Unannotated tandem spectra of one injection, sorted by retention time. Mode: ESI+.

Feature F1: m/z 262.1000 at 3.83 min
129.980:8 136.017:5 141.971:7 157.972:84 175.113:7 175.915:18 176.872:7 178.081:13 185.925:8 189.938:46 194.106:11 201.095:5 203.923:80 204.851:11 215.155:21 215.985:13 216.890:5 217.924:77 220.875:5 222.005:28 222.975:8 230.978:5 233.953:100 234.935:20 242.982:6 243.161:6 244.038:18 245.020:7

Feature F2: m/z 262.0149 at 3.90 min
129.965:9 136.093:11 142.058:10 157.961:100 159.011:9 169.961:7 175.926:22 177.980:7 189.970:24 191.965:9 201.863:6 203.236:7 203.872:41 215.055:7 216.119:7 217.039:9 217.928:58 218.924:7 222.093:9 223.013:9 227.022:7 232.134:9 232.978:9 233.978:98 234.975:9 237.075:7 243.081:30 245.110:14

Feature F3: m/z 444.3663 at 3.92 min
171.053:22 227.067:20 254.072:31 276.143:22 281.075:23 288.158:27 310.083:23 310.960:18 312.049:24 348.651:39 359.990:19 368.850:20 380.914:25 398.983:19 401.989:23 408.125:22 410.159:20 414.028:18 415.026:31 416.031:19 416.331:37 417.099:24 424.997:50 426.199:100 427.102:50 428.249:37 429.170:21 429.896:38

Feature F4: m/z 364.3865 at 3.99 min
133.078:31 134.114:18 145.012:20 149.028:24 159.132:44 163.043:26 173.121:23 191.142:23 207.045:21 215.055:31 264.172:29 267.053:23 276.022:19 282.303:32 294.116:21 301.147:22 321.808:21 327.147:19 335.136:33 335.719:35 336.109:33 337.084:32 342.121:29 345.063:74 346.097:97 347.014:39 347.250:25 348.151:100

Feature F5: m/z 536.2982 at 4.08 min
291.006:8 346.977:6 372.240:5 404.186:100 405.177:10 406.228:10 424.898:6 472.994:7 476.107:14 488.150:5 488.987:7 489.990:7 490.929:10 491.202:6 494.117:5 500.018:7 501.186:6 502.225:5 502.934:5 507.077:6 510.052:5 517.139:18 518.116:17 519.161:18 520.078:18 520.594:5 526.455:6 527.400:6

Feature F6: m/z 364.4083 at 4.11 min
112.144:22 119.117:18 161.164:14 213.792:19 220.021:27 253.109:15 259.053:14 270.985:32 275.085:19 291.053:14 292.045:51 293.050:17 303.082:36 305.059:17 306.189:22 315.025:22 316.223:18 317.237:19 318.115:20 319.065:14 320.189:23 321.022:16 327.257:17 345.092:76 346.084:40 347.058:100 348.191:78 359.928:16

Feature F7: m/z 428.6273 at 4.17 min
131.168:16 161.063:100 162.097:31 206.136:23 237.088:13 264.978:26 268.078:89 276.240:66 277.208:21 288.214:24 304.136:24 310.053:30 315.075:13 344.133:19 358.215:13 381.079:13 383.004:11 383.229:14 383.845:16 395.239:19 400.440:11 403.976:16 404.757:12 409.140:35 410.029:31 410.292:28 411.030:44 412.119:21

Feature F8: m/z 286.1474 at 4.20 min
129.162:26 146.121:10 186.106:100 187.183:4 267.090:19 268.130:6

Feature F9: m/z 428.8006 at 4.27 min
161.086:100 163.100:29 175.116:20 268.016:14 276.160:37 310.062:40 315.200:34 334.167:23 336.001:14 338.116:19 362.224:16 370.037:16 370.902:18 374.326:18 381.132:21 381.885:17 382.151:17 384.052:20 385.982:28 388.016:36 389.025:17 391.023:14 409.170:57 410.203:90 410.804:16 411.181:73 412.136:58 427.281:24

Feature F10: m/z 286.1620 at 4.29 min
129.098:30 146.115:14 164.108:5 186.156:100 187.001:6 195.019:3 200.116:3 210.086:9 230.132:3 235.928:4 242.077:6 249.113:6 256.859:5 265.999:7 267.061:79 267.860:5 268.136:13 269.097:5 269.975:3

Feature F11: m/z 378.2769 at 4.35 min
110.102:100 111.105:6 131.058:7 159.130:8 162.968:5 175.137:5 179.008:5 216.098:5 220.959:5 257.030:5 319.138:5 322.062:10 322.922:6 330.939:5 331.834:8 332.980:4 335.048:5 349.026:13 350.065:31 351.072:9 353.978:5 359.058:6 359.235:5 360.066:5 361.021:6 361.935:6 362.125:5 362.651:5

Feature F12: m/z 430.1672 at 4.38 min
163.198:5 164.163:6 178.086:4 215.199:5 233.136:5 251.093:7 267.222:5 269.160:7 310.131:4 325.012:8 341.060:5 370.075:7 371.096:7 372.086:5 384.060:5 388.028:30 389.147:7 390.006:5 403.185:4 406.851:5 407.413:4 410.252:18 410.899:6 411.102:11 412.064:13 413.118:23 414.176:6 428.284:100

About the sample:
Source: Fungi
Instrument: amaZon X
Preparation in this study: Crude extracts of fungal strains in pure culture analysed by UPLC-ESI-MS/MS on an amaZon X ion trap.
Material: crude extract of pure fungal culture
Setting: root endosphere isolate
Method: UPLC-ESI-MS/MS, amaZon X
Title: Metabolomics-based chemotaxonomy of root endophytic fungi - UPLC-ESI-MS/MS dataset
